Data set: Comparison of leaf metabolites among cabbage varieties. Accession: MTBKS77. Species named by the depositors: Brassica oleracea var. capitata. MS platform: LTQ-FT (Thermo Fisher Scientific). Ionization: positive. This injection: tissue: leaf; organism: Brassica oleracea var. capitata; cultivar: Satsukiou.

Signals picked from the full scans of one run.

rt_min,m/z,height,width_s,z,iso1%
37.72,696.468,7.3e3,18,-,-
37.75,551.351,3.9e4,13,-,-
37.75,541.281,3.6e4,26,-,-
37.75,811.401,2.7e4,33,-,-
37.75,612.288,1.0e4,15,-,-
37.75,573.488,8.3e3,9,-,-
37.75,469.347,7.4e3,16,-,-
37.75,834.540,6.2e3,21,-,-
37.78,308.000,2.2e4,25,-,-
37.78,855.501,1.6e4,20,-,-
37.81,711.482,9.1e3,27,-,-
37.81,726.390,8.2e3,34,-,-
37.84,266.232,4.9e4,22,-,-
37.84,685.464,1.1e4,15,-,-
37.84,657.264,8.7e3,7,-,-
37.87,381.035,3.6e4,27,-,-
37.87,249.206,2.2e4,66,-,-
37.87,545.944,1.2e4,24,-,-
37.87,198.185,1.0e4,54,-,-
37.90,382.029,2.7e4,31,-,-
37.90,709.497,9.2e3,11,-,-
37.93,709.467,1.1e4,17,-,-
37.93,626.278,1.0e4,22,-,-
37.97,235.185,8.0e3,17,-,-
38.00,610.273,2.4e4,7,-,-
38.00,1104.705,1.2e4,70,-,-
38.03,308.000,2.4e4,8,-,-
38.03,1119.765,8.1e3,22,-,-
38.06,338.341,2.0e4,31,-,-
38.06,309.997,1.6e4,13,-,-
38.06,376.021,8.1e3,38,-,-
38.09,696.416,3.0e4,15,-,-
38.09,679.389,2.8e4,9,-,-
38.09,847.534,9.5e3,11,-,-
38.09,811.877,7.0e3,9,-,-
38.12,551.351,3.5e4,22,-,-
38.12,599.409,2.6e4,19,-,-
38.15,377.046,1.0e4,19,-,-
38.15,994.469,9.0e3,20,-,-
38.15,1118.794,8.4e3,101,-,-
